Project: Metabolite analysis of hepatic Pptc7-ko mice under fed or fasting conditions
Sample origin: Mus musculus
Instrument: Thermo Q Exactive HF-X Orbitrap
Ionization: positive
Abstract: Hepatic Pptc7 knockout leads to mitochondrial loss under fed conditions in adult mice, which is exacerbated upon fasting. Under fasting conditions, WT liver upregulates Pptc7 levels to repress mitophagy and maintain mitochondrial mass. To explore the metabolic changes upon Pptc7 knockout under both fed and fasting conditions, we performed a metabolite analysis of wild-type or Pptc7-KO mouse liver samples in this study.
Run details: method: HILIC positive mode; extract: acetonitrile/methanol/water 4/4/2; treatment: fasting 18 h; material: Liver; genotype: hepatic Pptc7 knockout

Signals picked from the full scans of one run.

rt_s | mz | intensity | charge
125 | 127.0866 | 3.9e5 | -
125 | 267.8227 | 3.8e5 | -
125 | 274.5681 | 3.7e5 | -
125 | 496.4199 | 3.4e5 | -
126 | 356.3515 | 2.1e6 | 1
126 | 74.0970 | 1.2e6 | -
126 | 71.0609 | 1.1e6 | -
126 | 302.1954 | 5.0e5 | -
126 | 102.0916 | 4.6e5 | -
126 | 90.0918 | 5.3e5 | -
126 | 270.1226 | 5.3e5 | -
127 | 128.1069 | 8.4e5 | -
128 | 358.3674 | 1.1e6 | 1
129 | 166.0972 | 5.7e5 | -
129 | 293.1905 | 1.1e6 | 2
130 | 585.3739 | 1.0e6 | 1
130 | 362.3259 | 7.4e5 | -
131 | 139.0500 | 9.7e5 | -
132 | 79.9902 | 3.8e6 | -
132 | 121.0397 | 5.0e5 | -
132 | 222.1332 | 3.4e5 | -
132 | 372.3464 | 4.3e5 | -
133 | 268.3878 | 6.9e5 | -
133 | 267.8158 | 4.9e5 | -
134 | 338.3411 | 6.1e5 | -
134 | 723.4833 | 5.5e5 | 1
134 | 272.1849 | 4.5e5 | -
135 | 103.0698 | 7.6e5 | -
135 | 124.0869 | 3.3e6 | -
135 | 332.3155 | 4.6e5 | -
139 | 437.1927 | 3.8e6 | 1
139 | 453.1666 | 2.3e6 | -
139 | 721.5057 | 1.4e6 | 1
139 | 317.3237 | 1.1e6 | -
139 | 702.4117 | 8.2e5 | -
139 | 687.4411 | 6.3e5 | -
139 | 494.5652 | 4.8e5 | -
139 | 727.4645 | 4.7e5 | -
140 | 374.3623 | 5.0e5 | -
140 | 316.1748 | 4.8e5 | -
140 | 522.5968 | 3.8e5 | 1
140 | 81.0452 | 1.1e6 | -
140 | 98.0716 | 5.6e5 | -
140 | 111.5193 | 5.6e5 | -
141 | 121.0721 | 4.8e5 | -
142 | 240.1494 | 3.5e5 | -
142 | 443.3337 | 4.1e5 | -
142 | 245.2663 | 3.5e5 | -
144 | 74.0970 | 1.1e6 | -
144 | 122.0713 | 4.2e5 | -
145 | 161.0918 | 3.3e6 | -
145 | 144.0654 | 1.6e6 | 1
145 | 130.1590 | 1.4e6 | -
145 | 272.2944 | 5.4e5 | -
145 | 244.2631 | 1.8e6 | -
145 | 99.0556 | 1.0e6 | -
145 | 399.3077 | 3.5e5 | -
146 | 210.0792 | 2.5e6 | 1
146 | 370.2944 | 2.5e6 | -
146 | 304.2842 | 1.1e6 | 1
146 | 84.0448 | 4.6e5 | -
147 | 232.0609 | 1.5e6 | 1
147 | 726.4609 | 7.9e5 | -
147 | 130.1226 | 4.7e5 | -
147 | 104.9925 | 2.5e6 | -
147 | 123.0553 | 1.7e6 | -
147 | 160.0966 | 9.4e5 | -
148 | 139.0422 | 1.5e6 | -
148 | 178.1071 | 7.8e5 | -
148 | 248.0352 | 5.5e5 | -
148 | 346.3310 | 1.9e6 | 1
148 | 371.2978 | 6.0e5 | -
148 | 222.1519 | 4.6e5 | -
149 | 107.9670 | 1.9e6 | -
149 | 256.2993 | 8.5e5 | -
149 | 290.0857 | 4.0e5 | -
150 | 104.9925 | 3.3e6 | -
150 | 682.3072 | 3.3e6 | -
150 | 266.0880 | 1.1e6 | -
150 | 808.4823 | 3.8e5 | -
150 | 804.3639 | 3.7e5 | -
150 | 365.1775 | 1.2e6 | -
150 | 805.3762 | 9.1e5 | 1
150 | 560.2623 | 8.0e5 | 1
150 | 781.3789 | 6.5e5 | 1
150 | 140.0817 | 4.1e5 | -
151 | 268.3893 | 1.1e6 | -
151 | 267.8151 | 5.6e5 | -
151 | 274.5682 | 3.6e5 | -
151 | 267.8234 | 3.6e5 | -
152 | 269.1009 | 4.1e6 | -
152 | 683.3104 | 1.4e6 | 1
152 | 803.3607 | 8.2e5 | -
152 | 309.1302 | 8.1e5 | -
152 | 812.5145 | 4.4e5 | -
152 | 277.9211 | 3.8e5 | -
152 | 341.2215 | 4.1e5 | -
153 | 107.9670 | 2.0e6 | -
154 | 269.1810 | 5.4e5 | -
154 | 267.0332 | 5.3e5 | -
